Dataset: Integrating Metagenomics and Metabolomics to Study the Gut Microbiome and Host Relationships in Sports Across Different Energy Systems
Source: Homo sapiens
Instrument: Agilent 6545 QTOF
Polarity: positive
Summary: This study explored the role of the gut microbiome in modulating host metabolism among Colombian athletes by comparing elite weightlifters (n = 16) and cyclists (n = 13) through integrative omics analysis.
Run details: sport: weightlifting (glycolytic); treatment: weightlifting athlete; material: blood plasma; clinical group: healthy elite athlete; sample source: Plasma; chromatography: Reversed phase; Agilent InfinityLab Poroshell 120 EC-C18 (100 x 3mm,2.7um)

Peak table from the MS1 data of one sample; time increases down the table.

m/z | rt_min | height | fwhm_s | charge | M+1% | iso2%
106.943 | 1.91 | 2.9e3 | 52 | - | - | -
98.060 | 1.99 | 3.1e3 | 6 | - | - | -
97.008 | 2.00 | 1.8e3 | 8 | - | - | -
122.054 | 2.00 | 1.7e3 | 23 | - | - | -
116.974 | 2.00 | 1.4e3 | 13 | - | - | -
194.118 | 2.02 | 4.7e3 | 399 | - | - | -
189.087 | 2.05 | 1.7e3 | 9 | - | - | -
118.943 | 2.05 | 1.3e3 | 11 | - | - | -
130.050 | 2.09 | 1.2e3 | 4 | - | - | -
75.946 | 2.15 | 2.9e3 | 44 | - | - | -
195.113 | 2.17 | 4.7e3 | 6 | - | - | -
87.925 | 2.22 | 1.6e3 | 18 | - | - | -
73.938 | 2.22 | 1.6e3 | 4 | - | - | -
71.929 | 2.28 | 5.0e3 | 63 | - | - | -
959.965 | 2.28 | 1.5e3 | 28 | - | - | -
170.915 | 2.32 | 1.4e3 | 5 | - | - | -
353.267 | 2.32 | 1.3e3 | 43 | - | - | -
114.092 | 2.37 | 2.2e3 | 7 | - | - | -
73.945 | 2.42 | 6.5e3 | 114 | - | - | -
93.984 | 2.42 | 2.0e3 | 29 | - | - | -
136.062 | 2.45 | 1.2e3 | 5 | - | - | -
189.100 | 2.47 | 4.8e3 | 5 | - | - | -
105.070 | 2.47 | 2.4e3 | 5 | - | - | -
77.039 | 2.47 | 2.2e3 | 6 | - | - | -
147.077 | 2.47 | 2.0e3 | 5 | - | - | -
409.188 | 2.47 | 2.0e3 | 5 | - | - | -
147.087 | 2.47 | 1.9e3 | 5 | - | - | -
128.050 | 2.47 | 1.8e3 | 6 | - | - | -
116.070 | 2.47 | 1.5e3 | 7 | - | - | -
754.190 | 2.47 | 1.3e3 | 4 | - | - | -
145.108 | 2.47 | 1.3e3 | 5 | - | - | -
189.088 | 2.48 | 5.5e3 | 5 | - | - | -
103.054 | 2.48 | 5.2e3 | 5 | 1 | 15 | -
127.054 | 2.48 | 4.3e3 | 5 | - | - | -
116.049 | 2.48 | 3.9e3 | 4 | - | - | -
140.049 | 2.48 | 3.0e3 | 4 | - | - | -
141.057 | 2.48 | 2.8e3 | 5 | - | - | -
463.106 | 2.48 | 2.4e3 | 4 | - | - | -
550.100 | 2.48 | 2.1e3 | 6 | - | - | -
157.076 | 2.48 | 1.8e3 | 6 | - | - | -
